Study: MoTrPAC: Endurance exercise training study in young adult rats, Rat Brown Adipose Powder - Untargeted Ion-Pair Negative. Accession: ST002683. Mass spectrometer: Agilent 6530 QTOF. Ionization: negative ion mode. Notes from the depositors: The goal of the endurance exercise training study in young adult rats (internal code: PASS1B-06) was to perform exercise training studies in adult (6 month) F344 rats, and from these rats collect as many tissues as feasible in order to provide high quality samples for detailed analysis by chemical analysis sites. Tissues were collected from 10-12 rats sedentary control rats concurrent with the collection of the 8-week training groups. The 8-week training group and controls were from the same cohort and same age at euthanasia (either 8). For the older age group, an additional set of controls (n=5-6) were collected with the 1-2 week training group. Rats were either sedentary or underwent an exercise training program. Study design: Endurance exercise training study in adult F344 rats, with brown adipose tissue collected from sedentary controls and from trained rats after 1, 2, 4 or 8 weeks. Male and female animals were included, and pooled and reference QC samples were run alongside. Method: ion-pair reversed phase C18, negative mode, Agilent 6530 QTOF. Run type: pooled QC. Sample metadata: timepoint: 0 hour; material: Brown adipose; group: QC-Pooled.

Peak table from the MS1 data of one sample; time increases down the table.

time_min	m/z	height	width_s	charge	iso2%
7.11	310.203	2.6e3	14	-	-
7.11	429.016	2.5e3	8	-	-
7.11	622.977	2.4e3	5	-	-
7.11	558.959	2.4e3	7	-	-
7.11	484.978	2.3e3	6	-	-
7.11	215.922	2.3e3	4	-	-
7.11	379.092	2.2e3	7	-	-
7.13	505.002	1.0e4	9	-	-
7.13	398.982	9.0e3	13	-	-
7.13	463.013	8.5e3	10	-	-
7.13	498.985	7.6e3	11	1	-
7.13	358.949	5.9e3	9	-	-
7.13	416.982	5.8e3	15	-	-
7.13	115.921	5.2e3	20	-	-
7.13	516.956	4.9e3	10	1	-
7.13	347.012	4.8e3	7	-	-
7.13	434.952	4.7e3	11	1	45
7.13	243.028	4.4e3	7	-	-
7.13	176.989	4.2e3	9	-	-
7.13	522.971	3.9e3	10	-	-
7.13	598.959	3.3e3	10	-	-
7.13	368.154	3.0e3	12	-	-
7.13	117.929	2.8e3	13	-	-
7.13	540.972	2.8e3	9	-	-
7.13	425.973	2.6e3	11	-	-
7.13	302.037	2.6e3	6	-	-
7.13	131.945	2.5e3	21	-	-
7.13	382.987	2.4e3	9	-	-
7.13	546.990	2.4e3	9	-	-
7.13	325.030	2.3e3	7	-	-
7.14	316.979	8.2e3	12	-	-
7.16	119.948	4.7e3	11	-	-
7.18	204.975	8.8e3	6	-	-
7.18	125.018	5.9e3	6	-	-
7.18	993.129	5.8e3	4	-	-
7.18	783.063	3.5e3	3	-	-
7.18	220.973	3.0e3	4	-	-
7.18	270.940	3.0e3	7	-	-
7.18	699.082	3.0e3	9	-	-
7.18	800.027	2.8e3	11	-	-
7.18	906.135	2.8e3	6	-	-
7.18	796.074	2.7e3	9	-	-
7.18	804.044	2.3e3	10	-	-
7.19	248.965	8.7e3	7	-	-
7.19	774.097	8.7e3	9	-	-
7.19	576.031	8.4e3	9	-	-
7.19	638.024	7.1e3	10	-	-
7.19	954.616	5.6e3	8	-	-
7.19	578.026	3.6e3	9	-	-
7.19	1023.621	3.6e3	7	-	-
7.19	1064.627	3.3e3	9	1	-
7.19	778.042	3.0e3	9	-	-
7.19	718.023	2.8e3	9	-	-
7.19	1148.178	2.4e3	4	-	-
7.19	943.624	2.4e3	6	2	-
7.21	1015.640	9.4e3	9	2	-
7.21	1012.631	9.0e3	8	2	-
7.21	700.077	4.8e3	9	-	-
7.21	962.598	3.0e3	7	-	-
7.21	951.607	3.0e3	8	2	-
7.23	698.079	9.0e3	10	-	-
7.23	982.153	7.6e3	8	1	-
7.23	963.154	5.4e3	8	-	-
7.23	831.117	5.2e3	7	1	-
7.23	820.092	3.8e3	9	-	-
7.23	408.012	3.0e3	6	-	-
7.23	620.053	2.8e3	7	-	-
7.23	673.595	2.7e3	7	-	-
7.23	787.115	2.6e3	9	-	-
7.23	960.594	2.4e3	7	1	-
7.24	673.094	7.7e3	8	-	-
7.24	859.138	6.9e3	5	-	-
7.24	726.099	6.6e3	12	1	-
7.24	559.028	4.1e3	9	2	-
7.24	730.088	3.2e3	7	-	-
7.24	1024.125	3.2e3	8	-	-
7.24	1065.128	2.9e3	11	-	-
7.24	681.076	2.7e3	8	-	-
7.24	551.043	2.3e3	12	2	-
7.28	782.060	8.7e3	11	-	-
7.28	319.044	8.1e3	12	-	-
7.28	922.131	5.9e3	10	1	-
7.28	726.043	5.3e3	6	1	-
7.28	955.117	4.6e3	9	-	-
7.28	746.110	4.3e3	11	-	-
7.28	802.031	4.2e3	10	-	-
7.28	655.995	3.8e3	9	-	-
7.28	856.097	2.8e3	11	-	-
7.28	766.088	2.5e3	10	1	-
7.28	904.582	2.5e3	5	-	-
7.28	955.617	2.5e3	8	-	-
7.28	401.045	2.4e3	13	-	-
7.28	1026.632	2.3e3	5	-	-
7.28	826.107	2.3e3	10	-	-
7.28	966.105	2.2e3	8	-	-
7.28	924.076	2.2e3	6	-	-
7.29	119.948	4.7e3	5	-	-
7.31	1029.119	3.8e3	6	1	-
7.31	215.921	2.3e3	8	-	-
7.33	465.988	2.8e3	11	-	-
